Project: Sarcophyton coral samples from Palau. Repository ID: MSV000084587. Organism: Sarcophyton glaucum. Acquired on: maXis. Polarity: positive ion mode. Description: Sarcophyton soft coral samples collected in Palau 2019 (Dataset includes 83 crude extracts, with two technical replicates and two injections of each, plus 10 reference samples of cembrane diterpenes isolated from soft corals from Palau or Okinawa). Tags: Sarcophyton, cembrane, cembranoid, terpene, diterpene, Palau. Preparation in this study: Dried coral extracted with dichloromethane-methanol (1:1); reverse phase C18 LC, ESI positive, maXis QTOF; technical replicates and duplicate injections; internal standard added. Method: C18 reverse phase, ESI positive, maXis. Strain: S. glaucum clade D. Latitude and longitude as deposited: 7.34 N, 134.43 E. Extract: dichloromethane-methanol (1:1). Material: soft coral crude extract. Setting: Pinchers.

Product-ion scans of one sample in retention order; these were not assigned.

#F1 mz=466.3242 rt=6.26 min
98.9508 [2%] 154.9848 [6%] 294.3021 [100%] 295.3056 [24%] 312.3138 [26%] 313.3171 [7%] 392.2844 [6%] 393.2882 [2%] 448.3130 [6%] 466.3242 [9%]

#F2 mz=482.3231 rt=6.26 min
136.0456 [6%] 150.0628 [4%] 206.1310 [3%] 220.1483 [4%] 332.1975 [4%] 358.2986 [37%] 359.3016 [11%] 360.3099 [3%] 407.2758 [3%] 418.3225 [30%] 419.3253 [9%] 422.2999 [100%] 423.3027 [30%] 424.3008 [6%] 482.3231 [61%]

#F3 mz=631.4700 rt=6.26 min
181.0837 [3%] 190.0895 [4%] 255.1346 [6%] 262.1430 [3%] 264.1404 [4%] 315.2036 [4%] 324.2092 [60%] 324.7112 [28%] 325.2121 [8%] 327.2178 [100%] 328.2212 [23%] 329.2252 [3%] 333.2147 [10%] 333.7164 [5%] 343.1841 [4%] 361.1955 [8%] 362.1992 [2%] 379.2069 [2%]

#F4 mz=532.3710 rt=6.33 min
86.0611 [4%] 104.0746 [22%] 146.9552 [6%] 473.2959 [100%] 474.2992 [26%] 475.3024 [4%] 532.3714 [14%]

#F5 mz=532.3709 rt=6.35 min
86.0611 [4%] 104.0745 [23%] 146.9550 [6%] 471.2797 [3%] 473.2954 [100%] 474.2993 [28%] 475.3022 [4%] 532.3714 [15%]

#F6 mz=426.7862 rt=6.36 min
86.0608 [14%] 104.0741 [33%] 112.9598 [10%] 130.9737 [7%] 133.0720 [9%] 135.0889 [11%] 145.0751 [9%] 159.0917 [9%] 162.9224 [8%] 167.0194 [8%] 180.9330 [14%] 184.0510 [22%] 192.9344 [9%] 198.9462 [10%] 228.9591 [8%] 243.0830 [8%] 256.1507 [7%] 264.1204 [26%] 273.1272 [12%] 275.1615 [41%] 284.1665 [47%] 293.1716 [16%] 296.0425 [19%] 314.0562 [9%] 343.1849 [11%] 361.1930 [18%] 362.2920 [8%] 367.2148 [100%] 368.2195 [22%] 369.2296 [28%] 379.2057 [9%] 385.2257 [7%] 407.2006 [8%] 426.7851 [29%]

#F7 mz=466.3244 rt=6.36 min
84.0461 [2%] 154.9848 [4%] 294.3023 [100%] 295.3050 [27%] 296.3097 [2%] 312.3132 [30%] 313.3176 [7%] 392.2834 [6%] 409.2236 [5%] 448.3139 [4%] 449.3141 [2%] 466.3236 [11%]

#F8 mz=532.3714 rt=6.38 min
86.0607 [3%] 104.0745 [18%] 146.9549 [6%] 471.2777 [3%] 473.2954 [100%] 474.2995 [26%] 475.3047 [3%] 532.3730 [17%]

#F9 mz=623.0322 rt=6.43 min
289.9289 [6%] 290.9135 [4%] 331.9427 [8%] 351.9486 [6%] 353.9459 [4%] 393.9622 [19%] 413.9690 [12%] 415.9652 [13%] 455.9829 [18%] 457.9754 [5%] 475.9891 [18%] 477.9844 [32%] 540.0042 [84%] 541.0068 [9%] 558.0147 [26%] 623.0325 [100%]

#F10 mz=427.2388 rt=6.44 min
81.0350 [2%] 93.0360 [4%] 95.0521 [4%] 97.0665 [2%] 105.0366 [4%] 107.0545 [7%] 109.0693 [4%] 119.0558 [5%] 121.0715 [3%] 131.0576 [4%] 133.0735 [5%] 135.0889 [3%] 145.0741 [4%] 147.0908 [4%] 149.1063 [2%] 157.0749 [4%] 159.0912 [4%] 161.1068 [2%] 171.0930 [2%] 173.1104 [2%] 175.1240 [3%] 185.1104 [3%] 197.1105 [2%] 211.1284 [2%] 225.1438 [2%] 227.1588 [2%] 267.1937 [2%] 279.1939 [2%] 307.1886 [2%] 361.1957 [2%] 367.2146 [67%] 368.2190 [12%] 369.2278 [7%] 385.2203 [3%] 389.1920 [3%] 427.2392 [100%]

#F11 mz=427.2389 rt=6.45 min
93.0352 [2%] 95.0534 [2%] 105.0380 [2%] 107.0535 [4%] 119.0544 [3%] 121.0702 [2%] 131.0562 [4%] 133.0723 [3%] 143.0597 [2%] 145.0738 [3%] 147.0906 [2%] 157.0759 [2%] 159.0910 [4%] 161.1080 [3%] 169.0775 [2%] 171.0900 [2%] 183.0934 [2%] 199.1248 [2%] 211.1301 [2%] 307.1898 [2%] 367.2148 [76%] 368.2180 [15%] 369.2258 [5%] 385.2278 [2%] 427.2387 [100%]

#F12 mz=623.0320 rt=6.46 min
289.9291 [4%] 331.9426 [9%] 351.9485 [6%] 393.9624 [16%] 413.9698 [11%] 415.9648 [10%] 455.9815 [13%] 457.9779 [6%] 475.9892 [16%] 477.9847 [28%] 540.0037 [83%] 541.0065 [9%] 558.0147 [26%] 623.0318 [100%]

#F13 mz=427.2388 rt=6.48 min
79.0178 [2%] 91.0201 [2%] 93.0365 [3%] 95.0529 [3%] 105.0381 [5%] 107.0526 [5%] 119.0544 [4%] 121.0711 [4%] 129.0389 [2%] 131.0556 [5%] 133.0715 [9%] 135.0885 [4%] 143.0588 [3%] 145.0751 [5%] 147.0904 [4%] 155.0585 [3%] 157.0761 [5%] 159.0921 [4%] 161.1073 [3%] 169.0766 [2%] 173.1071 [3%] 187.1268 [2%] 199.1265 [3%] 307.1902 [2%] 361.1971 [3%] 367.2155 [100%] 368.2173 [18%] 369.2290 [6%] 389.1929 [2%] 427.2397 [100%]

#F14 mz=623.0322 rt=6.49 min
289.9294 [5%] 331.9421 [8%] 351.9490 [7%] 353.9463 [4%] 393.9626 [19%] 413.9709 [11%] 415.9638 [11%] 455.9816 [16%] 457.9784 [6%] 475.9890 [19%] 477.9854 [31%] 478.9852 [4%] 540.0035 [85%] 541.0059 [10%] 558.0151 [28%] 623.0313 [100%]

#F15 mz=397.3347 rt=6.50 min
70.0271 [15%] 97.0427 [6%] 113.0404 [5%] 115.0557 [100%] 116.0590 [6%] 141.0380 [5%] 361.3111 [5%] 379.3211 [6%]

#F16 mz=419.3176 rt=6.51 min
81.0353 [1%] 91.0199 [1%] 93.0354 [1%] 95.0514 [1%] 105.0362 [1%] 107.0534 [1%] 123.0863 [1%] 133.0714 [1%] 135.0881 [2%] 137.0408 [13%] 138.0423 [1%] 145.0744 [1%] 147.0895 [1%] 149.1066 [1%] 155.0598 [1%] 159.0899 [1%] 161.1067 [1%] 169.0754 [1%] 173.1075 [1%] 175.1228 [1%] 179.0560 [4%] 180.0592 [1%] 185.1093 [1%] 197.1103 [1%] 211.1313 [1%] 267.1934 [1%] 325.2027 [4%] 326.2072 [1%] 357.2289 [1%] 361.1808 [10%] 362.1850 [2%] 417.2511 [3%] 419.3177 [100%]

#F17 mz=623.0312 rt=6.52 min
269.9220 [4%] 287.9345 [4%] 289.9299 [5%] 331.9420 [8%] 333.9374 [4%] 351.9502 [6%] 393.9619 [20%] 413.9706 [10%] 415.9658 [10%] 455.9816 [16%] 457.9790 [5%] 475.9895 [16%] 477.9851 [35%] 540.0038 [83%] 541.0061 [9%] 558.0137 [28%] 623.0313 [100%]

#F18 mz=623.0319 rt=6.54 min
269.9219 [4%] 287.9344 [4%] 289.9297 [4%] 331.9431 [9%] 351.9500 [7%] 393.9636 [17%] 413.9704 [11%] 415.9659 [12%] 455.9819 [15%] 457.9774 [5%] 475.9901 [20%] 477.9845 [32%] 540.0046 [87%] 541.0064 [8%] 558.0148 [28%] 623.0319 [100%]

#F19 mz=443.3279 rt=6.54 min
91.0188 [1%] 93.0356 [1%] 107.0540 [1%] 109.0685 [1%] 130.0027 [1%] 131.0551 [1%] 135.0898 [1%] 145.0734 [1%] 150.0632 [1%] 152.0413 [6%] 153.0488 [2%] 157.0754 [1%] 172.0146 [1%] 173.1086 [1%] 175.1243 [1%] 194.0933 [3%] 222.1250 [1%] 236.1422 [2%] 264.1773 [1%] 273.0944 [1%] 292.2092 [1%] 306.2299 [1%] 322.2998 [5%] 325.2010 [2%] 360.3126 [1%] 363.2925 [1%] 376.3087 [11%] 377.3128 [5%] 383.2118 [2%] 384.2102 [1%] 385.2283 [3%] 425.2857 [1%] 440.3112 [24%] 441.2448 [2%] 441.3146 [16%] 443.3284 [100%]

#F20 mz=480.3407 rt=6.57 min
98.0629 [5%] 98.9513 [4%] 154.9848 [5%] 172.9963 [3%] 308.3185 [100%] 309.3221 [25%] 310.3253 [3%] 326.3306 [15%] 327.3327 [4%] 406.3008 [3%] 462.3274 [3%] 480.3406 [10%]

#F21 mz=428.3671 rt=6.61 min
84.9929 [78%] 85.9965 [3%] 95.0514 [2%] 144.0750 [13%] 267.2536 [5%] 285.2643 [2%] 369.2912 [20%] 370.2934 [5%] 428.3669 [100%]

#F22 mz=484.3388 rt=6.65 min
122.0283 [1%] 136.0454 [3%] 145.9745 [1%] 146.9822 [12%] 150.0625 [2%] 162.9491 [1%] 178.0965 [1%] 180.9625 [1%] 206.1314 [2%] 220.1476 [1%] 248.1828 [1%] 260.1478 [1%] 276.2151 [1%] 290.2311 [1%] 338.3316 [3%] 339.3347 [1%] 346.2961 [1%] 360.3139 [29%] 361.3175 [8%] 362.3209 [1%] 409.2916 [18%] 410.2974 [9%] 411.2983 [2%] 412.3000 [1%] 419.3186 [1%] 419.8193 [1%] 440.2815 [4%] 441.2845 [1%] 458.2932 [1%] 481.3303 [2%] 481.8317 [1%] 482.3320 [1%] 484.3389 [100%]

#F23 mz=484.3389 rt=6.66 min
109.0183 [1%] 136.0455 [4%] 145.9737 [1%] 146.9820 [14%] 148.9821 [1%] 150.0628 [2%] 162.9481 [1%] 178.0970 [1%] 180.9603 [1%] 206.1308 [2%] 220.1475 [1%] 234.1656 [1%] 248.1813 [1%] 260.1490 [1%] 276.2154 [1%] 290.2337 [1%] 338.3313 [4%] 339.3344 [1%] 346.2978 [1%] 360.3141 [31%] 361.3171 [8%] 362.3201 [1%] 409.2916 [19%] 410.2964 [10%] 411.2983 [2%] 412.3006 [1%] 419.3191 [1%] 419.8208 [1%] 440.2801 [4%] 441.2855 [2%] 458.2918 [1%] 481.3306 [2%] 481.8321 [1%] 482.3309 [1%] 484.3389 [100%]

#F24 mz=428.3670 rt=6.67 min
84.9930 [96%] 85.9967 [6%] 95.0518 [2%] 105.0366 [2%] 107.0534 [2%] 109.0697 [2%] 119.0547 [2%] 131.0569 [2%] 144.0746 [13%] 145.0755 [3%] 159.0915 [2%] 267.2532 [6%] 307.1904 [3%] 367.2144 [23%] 368.2192 [9%] 369.2910 [20%] 370.2928 [3%] 428.3667 [100%]

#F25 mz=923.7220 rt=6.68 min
150.0317 [10%] 168.0448 [18%] 338.3308 [100%] 339.3347 [24%] 340.3372 [3%] 462.3561 [56%] 463.3588 [17%] 464.3570 [5%] 484.3385 [6%]

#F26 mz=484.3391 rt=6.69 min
122.0286 [1%] 136.0448 [5%] 145.9734 [2%] 146.9821 [15%] 147.9845 [1%] 150.0621 [3%] 178.0970 [1%] 206.1300 [2%] 220.1474 [1%] 234.1639 [1%] 248.1827 [1%] 290.2313 [1%] 338.3304 [3%] 339.3349 [1%] 346.2993 [1%] 347.3026 [1%] 360.3141 [33%] 361.3159 [8%] 362.3221 [1%] 409.2911 [18%] 410.2964 [12%] 411.2991 [2%] 412.2997 [1%] 419.3197 [1%] 440.2798 [3%] 441.2849 [1%] 458.2893 [1%] 481.3235 [1%] 481.8304 [1%] 484.3385 [100%]

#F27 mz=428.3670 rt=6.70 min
84.0454 [2%] 84.9929 [94%] 85.9961 [6%] 95.0499 [5%] 105.0384 [3%] 107.0525 [4%] 109.0690 [6%] 119.0544 [3%] 121.0696 [3%] 133.0732 [3%] 144.0750 [14%] 145.0753 [5%] 159.0913 [5%] 161.1081 [2%] 171.0925 [3%] 173.1064 [2%] 199.1262 [2%] 267.2520 [3%] 285.2664 [2%] 307.1897 [2%] 367.2143 [19%] 368.2193 [4%] 369.2256 [4%] 369.2906 [20%] 370.2943 [3%] 371.2442 [2%] 428.3672 [100%]

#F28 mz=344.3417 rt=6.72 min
74.0227 [51%] 81.0343 [24%] 91.0202 [17%] 93.0361 [26%] 95.0513 [17%] 105.0375 [31%] 107.0536 [43%] 109.0713 [22%] 119.0552 [53%] 121.0716 [50%] 131.0567 [28%] 133.0727 [57%] 135.0536 [13%] 135.0871 [27%] 145.0741 [50%] 147.0907 [57%] 149.1058 [33%] 157.0750 [33%] 159.0926 [39%] 161.1085 [24%] 171.0910 [14%] 173.1086 [34%] 175.1239 [15%] 185.1098 [29%] 187.1273 [15%] 199.1242 [19%] 201.1412 [13%] 213.1469 [12%] 227.1604 [14%] 269.2109 [21%] 287.2234 [12%] 304.2494 [30%] 328.2512 [16%] 341.1694 [14%] 342.1708 [25%] 344.3429 [100%]

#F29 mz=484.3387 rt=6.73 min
104.0743 [1%] 109.0707 [1%] 122.0272 [1%] 129.0435 [1%] 133.0757 [1%] 136.0455 [7%] 145.9765 [2%] 146.9825 [13%] 149.1060 [1%] 150.0636 [1%] 178.0961 [2%] 184.0513 [1%] 206.1311 [2%] 234.1644 [2%] 290.2344 [1%] 293.1331 [1%] 338.3326 [1%] 341.1654 [2%] 347.1841 [1%] 359.1815 [2%] 360.3132 [36%] 361.1987 [1%] 361.3175 [10%] 401.3444 [1%] 409.2911 [19%] 410.2977 [12%] 411.3048 [2%] 412.3023 [1%] 424.2789 [1%] 425.2532 [1%] 427.2255 [1%] 440.2781 [1%] 458.2942 [1%] 481.2654 [1%] 481.3300 [1%] 484.3386 [100%]

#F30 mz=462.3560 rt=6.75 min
168.0446 [11%] 338.3311 [100%] 339.3348 [28%] 340.3370 [3%]

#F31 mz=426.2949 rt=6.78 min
84.9924 [2%] 93.9926 [1%] 94.9995 [1%] 121.0713 [1%] 123.0358 [1%] 130.0008 [1%] 133.0711 [1%] 138.0250 [4%] 139.0323 [3%] 139.9867 [1%] 149.0530 [1%] 152.0415 [3%] 157.0752 [1%] 162.0621 [1%] 166.0588 [3%] 194.0937 [2%] 208.1101 [1%] 222.1271 [2%] 236.1447 [1%] 250.1609 [1%] 264.1759 [1%] 278.1949 [1%] 292.2119 [1%] 306.2272 [1%] 320.2433 [1%] 334.2596 [1%] 346.2975 [5%] 347.3012 [1%] 348.2755 [1%] 362.2925 [20%] 363.2977 [5%] 367.2148 [3%] 368.2183 [1%] 385.2267 [1%] 411.2713 [3%] 426.2944 [100%]

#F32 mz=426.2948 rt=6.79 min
84.9934 [3%] 95.0011 [1%] 105.0367 [1%] 123.0334 [1%] 130.0001 [2%] 133.0726 [1%] 138.0248 [7%] 139.0332 [4%] 139.9850 [1%] 145.0741 [2%] 152.0429 [4%] 157.0747 [1%] 159.0908 [2%] 166.0588 [4%] 173.1087 [1%] 194.0926 [2%] 208.1121 [2%] 222.1284 [2%] 236.1430 [1%] 250.1595 [1%] 264.1790 [1%] 271.1910 [1%] 278.1942 [2%] 291.2522 [1%] 292.2101 [2%] 306.2283 [1%] 334.2625 [1%] 346.2984 [5%] 347.3021 [2%] 362.2934 [18%] 363.2966 [4%] 364.3005 [1%] 367.2167 [5%] 368.2177 [2%] 411.2686 [3%] 426.2948 [100%]

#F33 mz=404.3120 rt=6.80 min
108.0154 [6%] 112.0453 [3%] 121.0712 [2%] 133.9988 [11%] 279.2518 [4%] 322.2990 [100%] 323.3018 [22%] 340.3108 [16%] 341.3138 [3%]

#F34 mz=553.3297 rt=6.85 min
105.0371 [35%] 119.0548 [62%] 121.0334 [35%] 121.0696 [58%] 131.0570 [29%] 133.0724 [47%] 143.0579 [62%] 145.0743 [58%] 147.0556 [33%] 155.0605 [42%] 156.0662 [30%] 157.0760 [66%] 169.0770 [81%] 170.0833 [46%] 171.0932 [63%] 173.0718 [29%] 173.1087 [42%] 181.0774 [48%] 183.0938 [55%] 193.0781 [33%] 195.0952 [52%] 196.1026 [68%] 197.0769 [28%] 197.1116 [44%] 199.1246 [28%] 207.0959 [28%] 209.1115 [53%] 211.1279 [100%] 221.1138 [32%] 223.1281 [50%] 225.1449 [58%] 235.1311 [46%] 237.1454 [39%] 319.1935 [28%] 535.3211 [28%] 553.3310 [88%]

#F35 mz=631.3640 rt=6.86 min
93.0358 [13%] 109.0683 [14%] 119.0581 [19%] 121.0351 [24%] 121.0703 [23%] 125.0308 [13%] 131.0572 [12%] 133.0725 [20%] 145.0388 [15%] 145.0741 [13%] 149.0367 [12%] 149.0690 [37%] 169.0763 [23%] 171.0924 [17%] 173.0708 [13%] 173.1096 [22%] 181.0971 [12%] 183.0922 [20%] 185.1107 [14%] 187.0899 [16%] 193.0777 [15%] 195.0942 [15%] 196.0995 [14%] 197.1088 [13%] 209.1133 [13%] 211.1281 [60%] 217.1047 [13%] 221.1121 [13%] 223.1321 [15%] 235.1270 [13%] 237.1436 [15%] 319.1980 [17%] 327.2175 [100%] 328.2227 [19%] 369.2292 [22%] 553.3264 [32%]

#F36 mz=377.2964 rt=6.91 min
109.0330 [5%] 123.0510 [9%] 179.1199 [100%] 180.1232 [13%] 193.1376 [4%] 359.2847 [2%] 377.2961 [26%]

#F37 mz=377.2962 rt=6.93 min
109.0336 [6%] 121.0705 [3%] 123.0502 [21%] 133.0728 [2%] 135.0522 [2%] 161.1064 [2%] 179.1198 [100%] 180.1237 [10%] 193.1365 [3%] 321.2310 [15%] 322.2312 [2%] 359.2854 [4%] 377.2954 [47%]

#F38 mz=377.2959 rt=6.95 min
81.0341 [2%] 93.0357 [2%] 95.0513 [6%] 105.0381 [4%] 107.0536 [6%] 109.0328 [9%] 109.0686 [5%] 111.0489 [3%] 119.0550 [3%] 121.0715 [6%] 123.0508 [88%] 123.0875 [2%] 124.0551 [7%] 125.0669 [2%] 133.0728 [6%] 135.0520 [5%] 135.0891 [4%] 137.0679 [7%] 145.0749 [3%] 147.0906 [4%] 149.1044 [2%] 151.0840 [2%] 159.0919 [3%] 161.1085 [5%] 177.1409 [3%] 179.1202 [37%] 180.1240 [3%] 275.2223 [2%] 303.2184 [8%] 317.2732 [3%] 321.2310 [70%] 322.2338 [14%] 335.2467 [4%] 346.3137 [2%] 359.2856 [12%] 377.2962 [100%]

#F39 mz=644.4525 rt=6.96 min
81.0332 [2%] 84.9925 [2%] 93.0369 [2%] 95.0517 [3%] 104.0745 [38%] 105.0788 [2%] 107.0528 [4%] 121.0716 [2%] 132.0734 [13%] 133.0725 [2%] 135.0887 [3%] 147.0903 [5%] 159.0936 [2%] 163.1211 [2%] 262.2372 [5%] 264.2533 [27%] 265.2558 [6%] 280.2484 [10%] 281.2560 [3%] 303.2177 [2%] 327.2187 [10%] 328.2185 [2%] 329.2332 [2%] 339.1821 [3%] 341.2007 [9%] 343.2160 [3%] 500.4796 [7%] 502.4952 [34%] 503.4993 [14%] 504.4966 [2%] 518.4927 [6%] 520.5062 [40%] 521.5106 [12%] 522.5189 [3%] 641.5529 [5%] 644.4514 [100%]

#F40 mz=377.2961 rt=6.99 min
81.0331 [5%] 93.0356 [5%] 95.0515 [3%] 105.0370 [5%] 107.0528 [7%] 109.0346 [4%] 109.0694 [4%] 119.0555 [9%] 121.0726 [5%] 123.0509 [66%] 123.0860 [5%] 124.0538 [7%] 133.0738 [5%] 135.0511 [7%] 135.0882 [3%] 137.0692 [6%] 137.1061 [3%] 145.0750 [5%] 147.0905 [4%] 159.0939 [3%] 163.0860 [4%] 179.1199 [63%] 180.1219 [9%] 193.1353 [3%] 303.2168 [8%] 310.3028 [7%] 311.1772 [6%] 321.2301 [65%] 322.2339 [11%] 329.1894 [3%] 331.2843 [4%] 335.2466 [6%] 339.1813 [3%] 346.3137 [12%] 359.2873 [11%] 377.2955 [100%]
